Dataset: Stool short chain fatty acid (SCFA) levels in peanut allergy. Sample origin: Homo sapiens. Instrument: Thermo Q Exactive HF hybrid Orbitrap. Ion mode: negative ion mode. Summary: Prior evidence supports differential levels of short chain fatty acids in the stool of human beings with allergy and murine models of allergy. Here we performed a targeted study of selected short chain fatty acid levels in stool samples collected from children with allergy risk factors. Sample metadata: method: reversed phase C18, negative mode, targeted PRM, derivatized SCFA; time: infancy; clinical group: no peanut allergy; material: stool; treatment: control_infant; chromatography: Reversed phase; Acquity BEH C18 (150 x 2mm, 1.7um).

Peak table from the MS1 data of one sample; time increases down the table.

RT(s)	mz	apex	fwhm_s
349	402.8996	8.6e3	5
349	166.9427	6.8e3	10
349	240.9251	5.5e3	3
349	174.9967	2.4e4	10
349	327.9746	1.7e4	68
349	323.9009	1.1e4	3
349	199.9394	9.0e3	25
349	492.8066	7.6e3	16
349	401.1717	7.6e3	2
349	184.8893	5.6e3	27
349	249.0303	5.6e3	4
349	282.8802	5.3e3	12
349	218.9703	8.2e3	51
349	315.8644	7.9e3	12
349	186.9334	6.3e3	2
349	223.6732	5.5e3	1
349	482.8126	4.6e3	3
349	222.9837	8.0e3	40
349	191.1074	8.0e3	27
349	325.9070	7.9e3	48
349	235.9626	6.6e3	16
349	193.9265	5.7e3	9
350	188.8873	6.3e3	13
350	396.8825	6.2e3	3
350	155.0455	6.2e3	7
350	249.9051	6.1e3	2
350	232.9447	1.6e4	54
350	230.9001	7.4e3	3
350	363.8765	5.5e3	5
350	171.9405	5.1e3	7
350	454.2583	8.2e3	2
350	166.0136	6.8e3	6
351	345.8649	5.5e3	6
351	216.9371	5.1e3	3
351	482.8784	5.1e3	3
351	288.9014	5.0e3	3
351	191.9315	1.5e4	64
351	182.8996	8.8e3	65
351	324.8594	8.7e3	53
351	352.8728	7.8e3	53
351	154.0139	6.5e3	6
351	158.0145	6.1e3	5
351	184.9500	4.7e3	2
351	210.9835	1.2e4	65
351	458.8628	6.8e3	14
351	274.9608	6.6e3	36
351	300.9197	5.4e3	2
351	224.8830	5.4e3	7
351	283.9297	5.0e3	4
351	295.9058	4.9e3	5
351	382.9122	4.6e3	3
351	209.9189	6.3e3	3
351	177.9517	6.2e3	31
351	158.8924	6.0e3	3
352	200.9330	1.8e4	55
352	350.8590	8.9e3	45
352	489.8720	7.0e3	13
352	186.9337	5.5e3	2
352	421.8433	5.5e3	4
352	289.8909	4.7e3	2
352	276.9220	5.3e3	6
352	278.9715	5.0e3	5
352	199.8993	1.1e4	5
353	174.9143	2.5e4	5
353	241.8923	7.6e3	38
353	351.0954	7.5e3	2
353	284.9550	5.1e3	3
353	400.9102	5.0e3	4
353	320.9042	1.3e4	69
353	290.8740	5.9e3	14
353	368.0855	4.8e3	2
353	475.8606	4.7e3	3
353	226.9114	4.6e3	3
353	305.0897	5.2e3	2
353	244.8884	4.7e3	4
353	441.8935	4.6e3	2
353	245.1608	8.9e3	49
353	271.9249	7.8e3	39
353	423.8437	5.4e3	6
354	354.8962	7.6e3	3
354	168.0021	7.2e3	7
354	390.8926	6.2e3	3
354	193.9319	6.1e3	19
354	384.8632	5.7e3	3
354	248.8914	4.8e3	3
354	430.8622	7.9e3	50
354	324.9431	6.5e3	38
354	239.1231	5.9e3	14
354	305.8613	5.7e3	2
354	483.8551	5.2e3	3
354	199.0973	4.8e3	1
354	249.9194	9.3e3	34
354	170.8704	9.2e3	62
354	323.9098	6.6e3	31
354	231.9556	6.0e3	8
354	250.8844	5.5e3	9
354	271.9024	5.4e3	5
354	317.8927	5.3e3	5
354	186.9336	5.2e3	2
354	256.9375	5.8e3	14
